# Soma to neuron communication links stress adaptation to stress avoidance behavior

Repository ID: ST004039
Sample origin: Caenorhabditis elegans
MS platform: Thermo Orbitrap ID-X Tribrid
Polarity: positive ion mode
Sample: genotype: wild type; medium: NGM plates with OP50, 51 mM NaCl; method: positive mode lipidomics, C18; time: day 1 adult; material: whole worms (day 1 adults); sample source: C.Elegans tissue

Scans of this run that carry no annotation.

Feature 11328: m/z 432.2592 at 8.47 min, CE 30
69.4745 | 88
109.4896 | 82
189.5987 | 75
192.7998 | 100

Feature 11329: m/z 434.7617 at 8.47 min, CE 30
67.0375 | 69
72.0223 | 70
98.9878 | 77
110.0611 | 79
316.8986 | 70
345.2073 | 100

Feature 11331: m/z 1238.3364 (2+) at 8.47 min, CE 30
184.0730 | 100
206.2703 | 12
228.3064 | 13
245.8619 | 11
510.4960 | 12
579.9157 | 12
669.4827 | 24
789.4738 | 12
852.5491 | 19

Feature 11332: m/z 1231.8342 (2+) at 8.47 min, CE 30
184.0736 | 100
185.0788 | 11
223.8449 | 9
524.3105 | 13
669.4788 | 9
852.5416 | 11
1288.3260 | 10
1497.0925 | 10

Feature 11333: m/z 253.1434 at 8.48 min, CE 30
50.1640 | 94
56.6195 | 94
71.3829 | 100
73.1439 | 91
191.8152 | 100

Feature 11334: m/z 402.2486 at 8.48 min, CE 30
85.2692 | 92
137.8900 | 87
149.8554 | 98
277.7314 | 100

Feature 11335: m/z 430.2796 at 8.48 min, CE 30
54.2374 | 94
103.8490 | 100
155.6320 | 90
157.2073 | 99
401.2975 | 87

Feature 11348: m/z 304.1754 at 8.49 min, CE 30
68.9200 | 100
75.1603 | 97

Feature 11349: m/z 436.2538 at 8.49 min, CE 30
56.0592 | 86
78.0276 | 100
120.2641 | 86
125.6676 | 88
206.6285 | 97

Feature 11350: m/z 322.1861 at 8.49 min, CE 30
90.8391 | 100
103.6194 | 94
199.3324 | 92
205.0294 | 98
236.6534 | 94
257.5646 | 83

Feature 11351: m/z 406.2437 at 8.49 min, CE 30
64.3923 | 77
65.2849 | 87
74.0541 | 81
83.4206 | 76
86.2685 | 72
87.6649 | 93
88.6930 | 69
111.5870 | 90
115.4862 | 100
128.0633 | 82
149.6289 | 85
180.4634 | 92

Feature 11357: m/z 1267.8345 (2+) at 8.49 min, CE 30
214.6962 | 22
218.7788 | 22
445.5688 | 21
493.8704 | 22
669.4849 | 100
670.4882 | 71
793.4753 | 38
794.4914 | 30
852.5504 | 63
853.5560 | 79
1608.6855 | 24

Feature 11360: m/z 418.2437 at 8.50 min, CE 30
61.2824 | 100
62.7511 | 97
127.9452 | 90
142.8592 | 90
191.3835 | 99
318.4215 | 95
380.7297 | 86

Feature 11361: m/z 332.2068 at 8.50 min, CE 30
55.6622 | 73
57.6285 | 77
63.4145 | 86
72.6790 | 95
89.6689 | 85
96.8941 | 96
145.6951 | 91
150.6660 | 86
183.8731 | 100
253.4609 | 85
308.9476 | 80

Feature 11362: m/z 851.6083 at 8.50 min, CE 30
93.0698 | 2
145.1002 | 2
146.9816 | 52
184.0730 | 15
363.2897 | 4
491.2541 | 2
647.5013 | 9
669.4858 | 100
793.4777 | 25

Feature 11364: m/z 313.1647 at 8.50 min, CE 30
233.7169 | 100

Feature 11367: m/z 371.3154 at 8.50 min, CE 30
124.9146 | 78
129.0543 | 100
246.8180 | 81
356.9612 | 89

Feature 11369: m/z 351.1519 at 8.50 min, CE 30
79.9393 | 74
88.1245 | 77
102.2443 | 100
108.4037 | 88
145.4636 | 78

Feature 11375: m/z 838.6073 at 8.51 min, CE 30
103.9660 | 3
153.2890 | 3
169.6011 | 3
184.0733 | 100
443.0626 | 3

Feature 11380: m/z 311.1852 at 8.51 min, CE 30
80.5849 | 100
88.3622 | 96
111.6256 | 94
172.6952 | 98

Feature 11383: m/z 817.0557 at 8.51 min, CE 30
86.0964 | 17
146.9819 | 23
184.0733 | 100
185.0771 | 9
633.4779 | 20
669.4868 | 8
705.5155 | 6

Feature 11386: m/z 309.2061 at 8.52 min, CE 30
55.6657 | 85
56.4694 | 91
63.2813 | 100
73.5093 | 85

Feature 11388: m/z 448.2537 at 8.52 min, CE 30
82.9942 | 88
88.1122 | 100
168.9811 | 96
216.2298 | 87
307.7756 | 89

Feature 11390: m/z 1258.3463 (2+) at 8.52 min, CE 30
184.0728 | 100
1593.1569 | 27

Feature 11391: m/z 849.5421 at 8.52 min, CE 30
149.8242 | 27
184.0734 | 100
214.8396 | 28
355.0657 | 36
524.3145 | 47
528.3522 | 63

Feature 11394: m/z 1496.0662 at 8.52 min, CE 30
184.0732 | 100
704.5276 | 5
792.5442 | 4
1135.3621 | 3

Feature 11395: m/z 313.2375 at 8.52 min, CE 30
51.7795 | 100
68.5279 | 97
72.7786 | 88
100.9427 | 100
152.3909 | 82
156.8013 | 93
209.2768 | 84
211.6444 | 80

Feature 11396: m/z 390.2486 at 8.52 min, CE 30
56.6308 | 15
124.5472 | 18
149.0236 | 100

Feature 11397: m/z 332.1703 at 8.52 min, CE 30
67.5504 | 85
70.8356 | 100
309.7116 | 88

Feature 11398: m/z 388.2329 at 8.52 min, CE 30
72.6751 | 94
89.8834 | 100
93.5547 | 89
126.6798 | 88
133.2341 | 84

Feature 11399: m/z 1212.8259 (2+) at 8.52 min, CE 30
184.0722 | 100
219.0252 | 12
424.9730 | 14
524.3168 | 16
2177.0894 | 16

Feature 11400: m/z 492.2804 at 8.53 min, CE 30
80.6458 | 92
106.5302 | 99
128.5330 | 100
301.0766 | 81

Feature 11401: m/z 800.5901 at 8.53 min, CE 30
109.1435 | 10
184.0736 | 100
190.3970 | 12
577.0378 | 12

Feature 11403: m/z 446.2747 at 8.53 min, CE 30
51.5804 | 100
56.6540 | 87
74.6831 | 79
90.1260 | 95
110.5327 | 87
241.7803 | 92
400.1007 | 88

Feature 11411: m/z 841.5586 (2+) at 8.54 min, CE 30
184.0733 | 100
185.0772 | 6
216.6494 | 4
262.3078 | 4
264.8072 | 4
421.3374 | 5
524.3140 | 12
528.3430 | 6
628.9525 | 4
669.4901 | 23
670.4867 | 6
793.4747 | 11
852.5555 | 11
860.8527 | 4
1066.6089 | 4

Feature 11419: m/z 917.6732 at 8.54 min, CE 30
184.0737 | 100
277.1548 | 31
365.3313 | 31

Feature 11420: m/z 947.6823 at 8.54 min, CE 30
125.0009 | 4
144.0387 | 4
184.0525 | 6
184.0732 | 100
246.0798 | 4
300.0149 | 8
301.0143 | 10
400.7496 | 3
524.3151 | 8
830.5699 | 7

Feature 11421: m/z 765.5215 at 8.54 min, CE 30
86.0964 | 6
93.0698 | 2
95.0854 | 2
108.0487 | 2
146.9818 | 17
184.0732 | 100
338.2803 | 2
560.4771 | 6
582.4551 | 18
623.4877 | 2
624.4955 | 4
706.4513 | 6
740.3125 | 2
765.5329 | 5

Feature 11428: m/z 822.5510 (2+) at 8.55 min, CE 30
161.6898 | 6
170.6377 | 6
184.0730 | 100
524.3106 | 9
631.4695 | 10
632.4682 | 7
669.4822 | 9
793.4818 | 7

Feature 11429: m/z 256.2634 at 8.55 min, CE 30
72.6084 | 19
256.2643 | 100

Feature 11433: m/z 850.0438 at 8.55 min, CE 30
184.0732 | 100
276.7223 | 5
355.0682 | 6
524.3120 | 9
528.3453 | 8
792.5483 | 7

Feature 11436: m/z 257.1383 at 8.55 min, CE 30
242.3909 | 100

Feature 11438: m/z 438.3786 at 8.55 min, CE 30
136.0659 | 98
255.2923 | 90
302.1119 | 95
378.2790 | 100

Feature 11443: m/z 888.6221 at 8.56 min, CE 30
184.0732 | 100
830.5662 | 5

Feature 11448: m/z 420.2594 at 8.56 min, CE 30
58.9382 | 96
66.9871 | 96
105.0136 | 94
107.9651 | 93
116.9058 | 100
207.7740 | 97
211.8646 | 92

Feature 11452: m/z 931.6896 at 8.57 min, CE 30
184.0737 | 100
197.8772 | 43
237.8414 | 52
264.9551 | 56
466.2954 | 52

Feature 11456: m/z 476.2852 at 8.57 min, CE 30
88.3072 | 99
91.0670 | 90
113.5689 | 99
199.2475 | 100
256.3245 | 94

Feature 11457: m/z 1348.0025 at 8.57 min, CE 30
184.0731 | 100
185.0773 | 7
204.9274 | 6
471.5515 | 7
915.6477 | 7

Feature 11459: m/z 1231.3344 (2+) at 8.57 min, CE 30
184.0733 | 100
266.3436 | 16
852.5579 | 21
1022.3342 | 17
1385.6749 | 20
1497.6642 | 18
1855.2694 | 19

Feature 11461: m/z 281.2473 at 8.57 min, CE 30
52.8200 | 84
65.9976 | 90
68.5666 | 88
90.3820 | 100
106.6084 | 88
106.7525 | 82
110.6187 | 90
115.5349 | 75
163.5381 | 94
209.7248 | 86
242.5507 | 82
244.7092 | 81

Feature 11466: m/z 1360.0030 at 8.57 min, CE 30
184.0733 | 100
279.9726 | 3
792.5560 | 11
931.2443 | 3

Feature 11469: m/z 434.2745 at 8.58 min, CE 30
67.1035 | 91
75.7451 | 100
103.2252 | 95

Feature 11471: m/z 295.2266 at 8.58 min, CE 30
198.8265 | 100
268.3755 | 77

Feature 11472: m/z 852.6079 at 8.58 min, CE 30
146.9817 | 50
184.0732 | 5
363.2900 | 4
487.2220 | 3
647.5025 | 8
669.4854 | 100
670.4886 | 14
793.4781 | 21
794.4893 | 2

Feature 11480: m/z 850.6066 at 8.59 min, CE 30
184.0731 | 100
434.4905 | 2
717.5211 | 2
792.5467 | 4

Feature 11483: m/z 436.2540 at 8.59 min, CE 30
59.8463 | 52
88.2748 | 68
101.7360 | 50
149.0234 | 100
163.7116 | 49
179.7633 | 50
181.5607 | 55

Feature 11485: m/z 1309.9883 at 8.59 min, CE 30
157.9918 | 4
184.0732 | 100
326.1101 | 5
379.4673 | 5
742.5367 | 10

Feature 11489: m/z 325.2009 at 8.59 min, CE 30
57.0211 | 86
60.8480 | 100
76.3922 | 83
118.0453 | 81

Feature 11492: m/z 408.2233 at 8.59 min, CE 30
69.7480 | 98
133.9120 | 91
163.6786 | 92
167.4840 | 98
204.9330 | 100

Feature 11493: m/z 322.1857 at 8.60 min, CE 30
71.0028 | 100
91.3150 | 100
94.2517 | 95
305.0722 | 98

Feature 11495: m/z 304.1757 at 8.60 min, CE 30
60.2260 | 71
60.5052 | 80
64.8416 | 68
143.8997 | 77
222.2344 | 78
257.3303 | 100
286.9559 | 72

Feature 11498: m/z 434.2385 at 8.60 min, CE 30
52.8524 | 85
69.1567 | 78
70.5985 | 100
83.2918 | 86
88.1123 | 100
99.2594 | 77

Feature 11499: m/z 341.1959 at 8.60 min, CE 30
54.0152 | 85
67.0758 | 79
77.0165 | 100
297.1890 | 78
